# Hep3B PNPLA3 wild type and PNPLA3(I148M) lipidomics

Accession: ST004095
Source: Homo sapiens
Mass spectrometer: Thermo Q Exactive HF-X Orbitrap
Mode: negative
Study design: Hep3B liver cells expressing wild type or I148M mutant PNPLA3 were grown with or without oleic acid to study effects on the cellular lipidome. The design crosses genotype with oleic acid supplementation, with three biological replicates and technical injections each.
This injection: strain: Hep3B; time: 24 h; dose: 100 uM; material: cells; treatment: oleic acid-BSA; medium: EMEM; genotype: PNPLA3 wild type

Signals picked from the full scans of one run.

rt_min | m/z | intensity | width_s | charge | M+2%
16.04 | 883.6913 | 3.2e5 | 16 | 1 | 21
16.04 | 818.5909 | 9.1e4 | 18 | 1 | -
16.04 | 640.5890 | 7.6e4 | 9 | 1 | -
16.04 | 783.6146 | 4.7e4 | 12 | - | -
16.04 | 1008.9001 | 4.3e4 | 26 | - | -
16.04 | 1644.3372 | 3.8e4 | 11 | - | -
16.04 | 716.6168 | 3.7e4 | 25 | - | -
16.05 | 710.6284 | 3.2e5 | 5 | 1 | 8
16.05 | 967.6348 | 2.4e5 | 20 | - | -
16.05 | 1035.6225 | 1.0e5 | 20 | 1 | 28
16.05 | 954.6415 | 8.3e4 | 16 | 1 | -
16.05 | 708.5769 | 7.6e4 | 5 | - | -
16.05 | 1097.5910 | 4.7e4 | 15 | - | -
16.05 | 969.6419 | 4.6e4 | 15 | - | -
16.07 | 894.6603 | 9.4e4 | 23 | 1 | -
16.07 | 1029.6050 | 6.1e4 | 16 | - | -
16.08 | 771.6366 | 3.2e5 | 19 | - | -
16.08 | 786.6021 | 7.5e4 | 6 | 1 | -
16.08 | 945.6389 | 4.5e4 | 17 | - | -
16.08 | 1171.5972 | 4.4e4 | 10 | - | -
16.10 | 629.4429 | 5.3e4 | 31 | - | -
16.10 | 713.5372 | 4.7e4 | 34 | - | -
16.10 | 848.6540 | 4.5e4 | 5 | - | -
16.10 | 627.5601 | 3.8e4 | 8 | - | -
16.11 | 1451.8597 | 2.6e5 | 5 | 1 | 42
16.11 | 834.6220 | 2.2e5 | 23 | 1 | 20
16.11 | 1055.7319 | 6.7e4 | 10 | 1 | -
16.11 | 791.6111 | 4.2e4 | 19 | - | -
16.11 | 267.0098 | 4.2e4 | 43 | - | -
16.13 | 668.5758 | 2.6e5 | 6 | 1 | 31
16.13 | 695.5949 | 2.0e5 | 6 | 1 | -
16.13 | 1004.7248 | 1.3e5 | 6 | 1 | 26
16.13 | 825.6203 | 1.1e5 | 12 | - | -
16.13 | 1337.8660 | 8.6e4 | 11 | 1 | -
16.13 | 1519.8429 | 3.9e4 | 4 | - | -
16.13 | 1538.3499 | 3.7e4 | 5 | 1 | -
16.14 | 632.5984 | 2.0e5 | 5 | 1 | -
16.14 | 792.5821 | 1.2e5 | 6 | 1 | -
16.14 | 662.6085 | 7.4e4 | 5 | - | -
16.14 | 214.4087 | 7.3e4 | 10 | - | -
16.14 | 860.5919 | 6.0e4 | 42 | - | -
16.14 | 808.6684 | 4.9e4 | 5 | - | -
16.16 | 958.5758 | 8.2e4 | 5 | 1 | -
16.16 | 710.6506 | 5.8e4 | 11 | - | -
16.16 | 530.3097 | 4.2e4 | 31 | - | -
16.16 | 326.1874 | 4.1e4 | 46 | - | -
16.17 | 890.5883 | 2.1e5 | 6 | 1 | -
16.17 | 776.6025 | 1.9e5 | 6 | 1 | -
16.17 | 922.6605 | 1.7e5 | 6 | 1 | 17
16.17 | 708.6146 | 1.5e5 | 6 | 1 | -
16.17 | 846.6144 | 7.9e4 | 14 | - | -
16.17 | 1264.7742 | 7.2e4 | 5 | 1 | -
16.17 | 1150.7839 | 5.0e4 | 5 | - | -
16.19 | 936.6706 | 9.3e4 | 19 | 1 | -
16.23 | 696.6158 | 6.7e4 | 6 | 1 | -
16.23 | 1274.7957 | 6.0e4 | 4 | 1 | -
16.23 | 752.6025 | 5.9e4 | 7 | 1 | -
16.23 | 359.0708 | 4.8e4 | 46 | - | -
16.25 | 760.6097 | 1.8e5 | 5 | 1 | -
16.25 | 692.6198 | 1.5e5 | 5 | 1 | -
16.25 | 764.6033 | 1.5e5 | 7 | 1 | -
16.25 | 778.6390 | 7.6e4 | 18 | - | -
16.26 | 1307.8553 | 4.8e4 | 6 | 1 | -
16.28 | 792.6144 | 4.0e4 | 9 | - | -
16.31 | 927.6748 | 2.2e5 | 14 | 1 | 12
16.31 | 799.6649 | 6.9e4 | 13 | - | -
16.31 | 868.6888 | 6.2e4 | 6 | - | -
16.31 | 841.6269 | 3.9e4 | 44 | - | -
16.32 | 704.6206 | 2.1e5 | 6 | 1 | -
16.32 | 772.6078 | 1.5e5 | 5 | 1 | -
16.32 | 642.5601 | 8.2e4 | 9 | 1 | -
16.32 | 606.5832 | 6.0e4 | 9 | - | -
16.32 | 242.9944 | 5.1e4 | 16 | - | -
16.32 | 640.5897 | 4.6e4 | 8 | - | -
16.32 | 971.6554 | 3.9e4 | 22 | - | -
16.34 | 894.6192 | 8.6e4 | 9 | 1 | -
16.34 | 669.5792 | 6.7e4 | 7 | - | -
16.34 | 710.6276 | 5.6e4 | 5 | - | -
16.34 | 874.6639 | 3.7e4 | 15 | 1 | -
16.35 | 798.6587 | 1.2e5 | 16 | - | -
16.35 | 1055.6199 | 6.0e4 | 15 | 1 | -
16.35 | 1197.6105 | 4.6e4 | 16 | - | -
16.37 | 1034.7362 | 2.0e5 | 7 | 1 | 21
16.37 | 747.6162 | 1.5e5 | 17 | 1 | -
16.37 | 734.5922 | 6.2e4 | 6 | - | -
16.37 | 684.6150 | 5.0e4 | 14 | - | -
16.38 | 995.6613 | 6.7e4 | 12 | 1 | -
16.40 | 983.8401 | 1.0e5 | 10 | 1 | -
16.40 | 1051.8268 | 8.6e4 | 5 | 1 | -
16.40 | 666.6039 | 4.7e4 | 6 | - | -
16.40 | 1063.6476 | 3.8e4 | 13 | - | -
16.41 | 850.6321 | 1.3e5 | 7 | 1 | -
16.43 | 1221.8195 | 6.6e4 | 7 | 1 | 32
16.44 | 812.6200 | 7.3e4 | 10 | - | -
16.44 | 248.9481 | 4.7e4 | 11 | - | -
16.44 | 1311.7527 | 4.0e4 | 4 | - | -
16.46 | 1134.7859 | 2.3e5 | 5 | 1 | 34
16.46 | 527.4667 | 2.1e5 | 10 | 1 | -
16.46 | 1316.7675 | 1.7e5 | 5 | 1 | 36
16.46 | 499.4355 | 1.6e5 | 10 | 1 | -
16.46 | 481.3322 | 1.5e5 | 8 | - | -
16.46 | 1170.7648 | 1.2e5 | 5 | 1 | 55
16.46 | 583.5304 | 9.0e4 | 9 | 1 | -
16.46 | 611.5614 | 6.8e4 | 11 | 1 | -
16.46 | 1384.7548 | 6.5e4 | 5 | 1 | -
16.46 | 221.1543 | 6.4e4 | 11 | - | -
16.46 | 556.5007 | 6.0e4 | 11 | - | -
16.46 | 538.5286 | 5.1e4 | 52 | - | -
16.46 | 1264.7524 | 5.0e4 | 5 | 1 | -
16.46 | 485.4199 | 4.8e4 | 10 | - | -
16.46 | 1197.7839 | 4.6e4 | 5 | - | -
16.46 | 271.2279 | 3.8e4 | 37 | - | -
16.47 | 293.1758 | 3.3e5 | 11 | - | -
16.47 | 693.5688 | 1.9e5 | 5 | 1 | -
16.47 | 737.5769 | 1.2e5 | 8 | 1 | -
16.47 | 710.6506 | 7.7e4 | 13 | - | -
16.47 | 249.0343 | 4.8e4 | 13 | - | -
16.47 | 541.4826 | 4.6e4 | 7 | - | -
16.47 | 1494.9397 | 4.3e4 | 5 | - | -
16.47 | 1238.7503 | 4.1e4 | 4 | 1 | -
16.49 | 831.5971 | 7.1e4 | 57 | - | -
16.49 | 248.9450 | 6.2e4 | 12 | - | -
16.49 | 939.6794 | 5.0e4 | 14 | - | -
16.49 | 248.8903 | 4.5e4 | 10 | - | -
16.50 | 760.6082 | 2.9e5 | 5 | 1 | -
16.50 | 513.4511 | 5.1e4 | 11 | - | -
16.50 | 885.7060 | 4.9e4 | 17 | 1 | -
16.50 | 646.6145 | 4.3e4 | 5 | - | -
16.52 | 910.6586 | 1.1e5 | 8 | 1 | -
16.52 | 632.5984 | 9.7e4 | 5 | 1 | -
16.52 | 274.9768 | 4.9e4 | 15 | - | -
16.52 | 215.1285 | 3.9e4 | 17 | - | -
16.54 | 871.6914 | 3.5e5 | 21 | - | -
16.54 | 834.6783 | 1.8e5 | 19 | 1 | -
16.54 | 874.7007 | 1.5e5 | 5 | 1 | -
16.54 | 668.5763 | 1.1e5 | 5 | 1 | 50
16.54 | 695.5960 | 1.0e5 | 5 | 1 | -
16.54 | 796.6684 | 4.1e4 | 5 | - | -
16.54 | 898.6990 | 3.9e4 | 6 | - | -
16.54 | 792.5809 | 3.8e4 | 5 | - | -
16.55 | 711.5601 | 5.9e4 | 6 | 1 | -
16.55 | 1291.8618 | 5.5e4 | 7 | 1 | -
16.55 | 779.5471 | 4.8e4 | 5 | - | -
16.57 | 743.6333 | 3.8e4 | 42 | - | -
16.60 | 730.5765 | 1.4e5 | 8 | 1 | 12
16.61 | 824.6176 | 1.5e5 | 6 | 1 | -
16.64 | 756.5915 | 3.2e5 | 6 | 1 | 14
16.64 | 241.9960 | 1.0e5 | 80 | - | -
16.64 | 1165.7667 | 5.3e4 | 17 | - | -
16.66 | 728.6415 | 1.2e5 | 7 | - | -
16.66 | 719.5866 | 8.8e4 | 19 | - | -
16.66 | 1087.7313 | 4.7e4 | 11 | - | -
16.66 | 367.9063 | 4.6e4 | 15 | - | -
16.67 | 624.5931 | 1.3e5 | 6 | 1 | -
16.67 | 786.6025 | 7.2e4 | 11 | 1 | -
16.67 | 206.9419 | 5.3e4 | 12 | - | -
16.69 | 1340.2407 | 1.6e5 | 5 | 1 | -
16.69 | 666.6031 | 1.6e5 | 6 | - | -
16.69 | 1330.2104 | 1.1e5 | 5 | 1 | 74
16.69 | 848.6172 | 9.3e4 | 7 | 1 | -
16.69 | 697.9610 | 9.1e4 | 6 | - | -
16.69 | 796.6298 | 7.4e4 | 8 | - | -
16.69 | 760.9902 | 7.4e4 | 6 | - | -
16.69 | 754.5315 | 6.2e4 | 5 | - | -
16.69 | 718.6156 | 5.8e4 | 5 | - | -
16.69 | 302.8318 | 5.4e4 | 6 | - | -
16.69 | 315.2538 | 5.1e4 | 7 | - | -
16.69 | 789.5481 | 4.9e4 | 16 | - | -
16.69 | 595.5681 | 4.3e4 | 10 | - | -
16.70 | 214.4085 | 1.6e5 | 6 | - | -
16.70 | 778.6575 | 1.5e5 | 5 | 1 | -
16.70 | 1086.7276 | 9.1e4 | 5 | - | -
16.70 | 1191.7813 | 8.8e4 | 14 | 1 | -
16.70 | 726.5420 | 5.1e4 | 5 | - | -
16.70 | 803.5635 | 5.0e4 | 10 | - | -
16.70 | 372.9014 | 4.8e4 | 21 | - | -
16.70 | 212.9644 | 4.1e4 | 61 | - | -
16.72 | 687.3392 | 8.6e4 | 4 | - | -
16.72 | 654.6056 | 7.9e4 | 4 | - | -
16.72 | 972.7372 | 7.5e4 | 5 | - | -
16.72 | 722.5900 | 7.0e4 | 7 | - | -
16.72 | 582.8805 | 5.6e4 | 39 | - | -
16.72 | 728.5387 | 5.1e4 | 6 | - | -
16.72 | 275.0763 | 5.1e4 | 51 | - | -
16.72 | 295.2277 | 4.5e4 | 10 | - | -
16.72 | 294.9821 | 4.0e4 | 10 | - | -
16.72 | 1166.7691 | 3.8e4 | 16 | - | -
16.73 | 244.9851 | 1.5e5 | 520 | - | -
16.73 | 786.6600 | 6.9e4 | 15 | - | -
16.75 | 836.6165 | 2.4e5 | 6 | 1 | 21
16.75 | 285.2071 | 3.7e4 | 12 | - | -
16.76 | 872.6865 | 2.8e5 | 7 | 1 | -
16.76 | 991.9019 | 1.1e5 | 6 | 1 | -
16.76 | 981.6500 | 1.0e5 | 16 | - | -
16.76 | 848.6859 | 9.8e4 | 16 | - | -
16.76 | 781.6085 | 9.1e4 | 17 | - | -
16.76 | 736.5851 | 8.8e4 | 69 | - | -
16.76 | 1001.8415 | 7.2e4 | 5 | 1 | -
16.76 | 1125.8480 | 5.7e4 | 5 | - | -
16.76 | 940.6739 | 4.9e4 | 5 | - | -
16.78 | 913.6630 | 2.8e5 | 18 | - | -
16.78 | 1059.8898 | 1.1e5 | 6 | 1 | -
16.78 | 826.6778 | 6.6e4 | 5 | - | -
16.78 | 705.5760 | 5.4e4 | 32 | 1 | -
16.78 | 1049.6370 | 5.0e4 | 15 | - | -
16.78 | 975.6339 | 3.7e4 | 11 | - | -
16.79 | 778.6390 | 5.1e4 | 18 | - | -
16.79 | 248.9450 | 4.1e4 | 4 | - | -
16.79 | 875.6881 | 3.9e4 | 7 | - | -
16.79 | 248.8898 | 3.7e4 | 19 | - | -
16.79 | 229.9055 | 3.7e4 | 18 | - | -
16.81 | 758.6077 | 1.2e5 | 6 | 1 | -
16.81 | 723.5938 | 4.5e4 | 6 | - | -
16.81 | 900.6526 | 3.7e4 | 9 | - | -
16.82 | 1182.8099 | 7.5e4 | 6 | 1 | -
16.84 | 882.7039 | 2.6e5 | 5 | 1 | 18
16.84 | 914.6665 | 1.7e5 | 15 | 1 | -
16.85 | 785.6529 | 1.2e5 | 16 | - | -
16.85 | 640.5801 | 7.6e4 | 5 | - | -
16.85 | 982.6539 | 5.3e4 | 14 | - | -
16.85 | 812.5851 | 4.2e4 | 85 | - | -
16.85 | 674.4846 | 4.2e4 | 25 | - | -
16.85 | 752.6410 | 3.7e4 | 6 | - | -
16.85 | 1050.6409 | 3.7e4 | 11 | - | -
16.87 | 780.5819 | 3.3e5 | 5 | 1 | 13
16.88 | 300.0964 | 1.5e5 | 54 | - | -
16.88 | 809.6392 | 1.0e5 | 8 | 1 | -
16.88 | 741.6519 | 9.4e4 | 6 | - | -
16.88 | 1058.7513 | 4.4e4 | 10 | - | -
16.90 | 708.6086 | 5.4e4 | 7 | - | -
16.91 | 1084.7667 | 1.5e5 | 11 | - | -
16.91 | 698.6313 | 3.7e4 | 9 | - | -
16.93 | 769.5698 | 1.1e5 | 143 | - | -
16.93 | 764.6072 | 4.3e4 | 11 | - | -
16.93 | 721.5862 | 4.2e4 | 40 | - | -
16.95 | 962.6076 | 5.9e4 | 6 | - | -
16.95 | 782.6109 | 5.3e4 | 33 | - | -
16.96 | 894.6199 | 1.6e5 | 7 | 1 | -
16.96 | 1057.7486 | 7.9e4 | 9 | - | -
16.96 | 824.6205 | 3.8e4 | 6 | - | -
16.96 | 796.6298 | 3.7e4 | 9 | - | -
16.97 | 1083.7634 | 2.4e5 | 9 | - | -
16.97 | 762.6001 | 2.0e5 | 15 | - | -
16.97 | 774.6230 | 1.8e5 | 5 | 1 | -
16.97 | 748.6078 | 1.8e5 | 5 | 1 | 16
16.97 | 680.6199 | 1.6e5 | 5 | 1 | -
16.97 | 1194.8090 | 1.3e5 | 7 | 1 | 25
16.97 | 1085.7701 | 6.5e4 | 10 | - | -
16.99 | 706.6359 | 1.9e5 | 5 | 1 | 9
17.00 | 723.6259 | 3.7e4 | 6 | - | -
17.04 | 520.9098 | 1.5e5 | 50 | - | -
17.04 | 656.8851 | 3.7e4 | 29 | - | -
17.05 | 874.6334 | 3.0e5 | 7 | 1 | -
17.05 | 249.0317 | 4.5e4 | 22 | - | -
17.07 | 810.6826 | 1.9e5 | 6 | 1 | 19
17.07 | 873.6763 | 1.2e5 | 5 | 1 | 26
17.07 | 848.6559 | 9.4e4 | 5 | - | -
17.07 | 992.6632 | 6.3e4 | 6 | 1 | -
17.08 | 771.6391 | 8.5e4 | 8 | 1 | -
17.08 | 1411.9032 | 7.2e4 | 8 | 1 | 38
17.08 | 774.6019 | 6.4e4 | 5 | 1 | -
17.08 | 521.4939 | 4.1e4 | 17 | - | -
17.10 | 484.9997 | 1.3e5 | 380 | 1 | 52
17.10 | 766.6178 | 1.1e5 | 6 | 1 | -
17.10 | 698.6307 | 8.9e4 | 6 | - | -
17.10 | 202.9391 | 7.2e4 | 45 | - | -
17.10 | 778.6110 | 5.9e4 | 6 | 1 | -
17.10 | 920.6754 | 4.4e4 | 24 | - | -
17.10 | 204.9701 | 4.3e4 | 10 | - | -
17.10 | 1021.6813 | 4.2e4 | 13 | - | -
17.12 | 214.4120 | 7.5e4 | 25 | - | -
17.12 | 984.7363 | 5.7e4 | 12 | - | -
17.12 | 983.7321 | 5.3e4 | 13 | - | -
17.13 | 868.6049 | 1.3e5 | 6 | 1 | 25
17.13 | 953.6939 | 9.1e4 | 15 | 1 | 26
17.13 | 368.9613 | 8.0e4 | 51 | - | -
17.13 | 248.9450 | 4.6e4 | 24 | - | -
17.15 | 1059.7625 | 3.9e4 | 10 | 1 | -
17.18 | 846.6210 | 5.0e4 | 22 | - | -
17.19 | 1009.7478 | 3.0e5 | 7 | 1 | 24
17.19 | 763.6034 | 1.0e5 | 8 | - | -
17.19 | 781.6075 | 8.1e4 | 75 | - | -
17.19 | 314.1121 | 4.9e4 | 54 | - | -
17.22 | 774.6232 | 3.5e5 | 6 | 1 | 17
17.22 | 696.6066 | 6.0e4 | 5 | 1 | -
17.22 | 723.6258 | 5.3e4 | 7 | - | -
17.24 | 668.6204 | 2.0e5 | 6 | 1 | -
17.24 | 736.6095 | 1.4e5 | 6 | 1 | -
17.24 | 242.9944 | 5.4e4 | 6 | - | -
17.27 | 915.6892 | 2.2e5 | 16 | - | -
17.27 | 872.6386 | 2.0e5 | 20 | 1 | -
17.27 | 889.6739 | 1.4e5 | 22 | - | -
17.27 | 986.6072 | 4.2e4 | 4 | - | -
17.29 | 918.6184 | 1.1e5 | 6 | 1 | 23
17.29 | 1035.7632 | 8.8e4 | 10 | 1 | -
17.29 | 821.6485 | 4.4e4 | 21 | - | -
17.30 | 695.6377 | 7.1e4 | 5 | - | -
17.31 | 876.6431 | 1.4e5 | 5 | 1 | -
17.31 | 1131.6410 | 1.1e5 | 16 | - | -
17.31 | 685.5053 | 8.3e4 | 24 | - | -
17.31 | 916.6925 | 7.0e4 | 16 | - | -
17.31 | 795.6350 | 5.4e4 | 17 | - | -
17.31 | 1011.6399 | 4.4e4 | 12 | - | -
17.33 | 888.6705 | 2.7e5 | 21 | - | -
17.33 | 1029.8674 | 1.4e5 | 10 | 1 | -
17.33 | 1001.8411 | 1.4e5 | 6 | 1 | 58
17.33 | 849.6618 | 9.6e4 | 15 | - | -
17.33 | 1125.8497 | 8.3e4 | 8 | 1 | -
17.33 | 890.6700 | 7.8e4 | 24 | 1 | -
17.33 | 1125.6229 | 6.6e4 | 11 | 1 | -
17.33 | 973.6710 | 5.8e4 | 11 | 1 | -
17.33 | 713.5372 | 5.4e4 | 111 | - | -
17.33 | 1012.6499 | 4.6e4 | 15 | - | -
17.33 | 917.6497 | 4.4e4 | 16 | - | -
17.33 | 1675.3851 | 4.4e4 | 12 | - | -
17.33 | 541.4829 | 4.4e4 | 22 | - | -
17.33 | 788.6174 | 3.9e4 | 4 | - | -
17.33 | 1044.8556 | 3.7e4 | 43 | - | -
17.33 | 373.0499 | 3.7e4 | 38 | - | -
17.33 | 760.5144 | 3.6e4 | 22 | - | -
17.34 | 1059.8891 | 1.6e5 | 7 | 1 | 31
17.34 | 989.6496 | 1.1e5 | 14 | 1 | -
17.34 | 778.6374 | 7.7e4 | 11 | - | -
17.34 | 945.7276 | 4.8e4 | 14 | - | -
17.34 | 1109.6460 | 4.2e4 | 9 | - | -
17.34 | 1065.6594 | 4.2e4 | 11 | - | -
17.36 | 991.9021 | 1.7e5 | 6 | 1 | -
17.36 | 943.6523 | 7.4e4 | 14 | - | -
17.36 | 1008.8983 | 4.3e4 | 11 | - | -
17.38 | 712.6461 | 1.8e5 | 5 | 1 | -
17.38 | 780.6342 | 1.5e5 | 5 | 1 | -
17.38 | 1057.6361 | 8.5e4 | 11 | 1 | -
17.38 | 820.6452 | 8.0e4 | 21 | - | -
17.38 | 214.4097 | 7.0e4 | 21 | - | -
17.38 | 1199.6282 | 6.3e4 | 18 | 1 | -
17.38 | 852.3923 | 4.1e4 | 15 | - | -
17.38 | 867.0859 | 3.8e4 | 15 | - | -
17.39 | 509.4936 | 2.6e5 | 150 | 1 | -
17.39 | 1208.8243 | 2.5e5 | 5 | 1 | 41
17.39 | 1063.6538 | 1.7e5 | 19 | 1 | -
17.39 | 896.6757 | 1.3e5 | 20 | - | -
17.39 | 1132.6439 | 6.4e4 | 16 | - | -
17.41 | 664.6249 | 2.4e5 | 5 | 1 | -
17.41 | 634.6141 | 1.8e5 | 7 | - | -
17.41 | 732.6125 | 1.5e5 | 5 | 1 | -
17.41 | 801.6770 | 6.9e4 | 12 | - | -
17.41 | 312.1720 | 4.8e4 | 74 | - | -
17.41 | 1674.3817 | 4.5e4 | 12 | - | -
17.41 | 944.6611 | 4.2e4 | 16 | - | -
17.42 | 670.5913 | 3.5e5 | 6 | 1 | 31
17.42 | 697.6102 | 2.3e5 | 6 | 1 | 20
17.42 | 794.5961 | 8.5e4 | 6 | - | -
17.42 | 876.6840 | 6.1e4 | 16 | - | -
17.42 | 862.6540 | 4.9e4 | 22 | 1 | -
17.42 | 911.7058 | 4.3e4 | 14 | - | -
17.42 | 985.6368 | 3.7e4 | 10 | - | -
17.42 | 850.6684 | 3.7e4 | 12 | - | -
17.42 | 946.7316 | 3.6e4 | 14 | - | -
17.44 | 826.6330 | 1.3e5 | 7 | 1 | -
17.44 | 897.6798 | 8.6e4 | 17 | - | -
17.44 | 795.5889 | 5.6e4 | 51 | - | -
17.44 | 669.6239 | 5.3e4 | 4 | - | -
17.44 | 230.9857 | 3.7e4 | 14 | - | -
17.44 | 979.6934 | 3.7e4 | 14 | - | -
17.44 | 894.6199 | 3.7e4 | 5 | - | -
17.45 | 710.6271 | 9.6e4 | 4 | 1 | -
17.45 | 778.6160 | 8.4e4 | 4 | 1 | -
17.48 | 1378.1085 | 1.3e5 | 6 | 1 | 51
17.49 | 662.6102 | 5.5e4 | 5 | - | -
17.49 | 1300.0914 | 4.5e4 | 5 | 1 | -
17.51 | 1290.1516 | 5.8e4 | 6 | 1 | 42
17.53 | 694.6352 | 7.5e4 | 5 | - | -
17.54 | 870.7035 | 7.3e4 | 6 | - | -
17.54 | 846.6740 | 5.2e4 | 12 | - | -
17.57 | 695.6340 | 4.9e4 | 7 | - | -
17.62 | 706.6359 | 2.7e5 | 6 | 1 | -
17.62 | 774.6225 | 2.4e5 | 6 | 1 | 13
17.62 | 814.6356 | 8.6e4 | 9 | 1 | -
17.62 | 696.6076 | 4.9e4 | 4 | - | -
17.62 | 214.4126 | 4.5e4 | 7 | - | -
17.62 | 723.6261 | 3.9e4 | 6 | - | -
17.64 | 762.5989 | 1.8e5 | 33 | - | -
17.64 | 852.6488 | 1.3e5 | 7 | 1 | -
17.65 | 758.6080 | 7.5e4 | 7 | 1 | -
17.65 | 867.6683 | 6.5e4 | 24 | - | -
17.67 | 784.6225 | 1.2e5 | 8 | 1 | -
17.67 | 674.6463 | 5.4e4 | 4 | - | -
17.67 | 834.6278 | 5.2e4 | 6 | 1 | -
17.67 | 214.4087 | 4.0e4 | 11 | - | -
17.68 | 710.6219 | 1.6e5 | 6 | 1 | 41
17.68 | 737.6410 | 1.2e5 | 6 | 1 | -
17.70 | 866.6649 | 1.0e5 | 31 | - | -
17.70 | 642.5961 | 3.8e4 | 4 | - | -
17.71 | 652.6251 | 2.7e5 | 6 | 1 | 14
17.71 | 720.6134 | 1.9e5 | 6 | 1 | -
17.73 | 762.6246 | 2.0e5 | 5 | 1 | -
17.73 | 1085.7790 | 6.0e4 | 9 | 1 | -
17.74 | 682.6364 | 1.0e5 | 7 | 1 | -
17.76 | 750.6237 | 1.2e5 | 5 | 1 | -
17.76 | 249.0345 | 3.8e4 | 17 | - | -
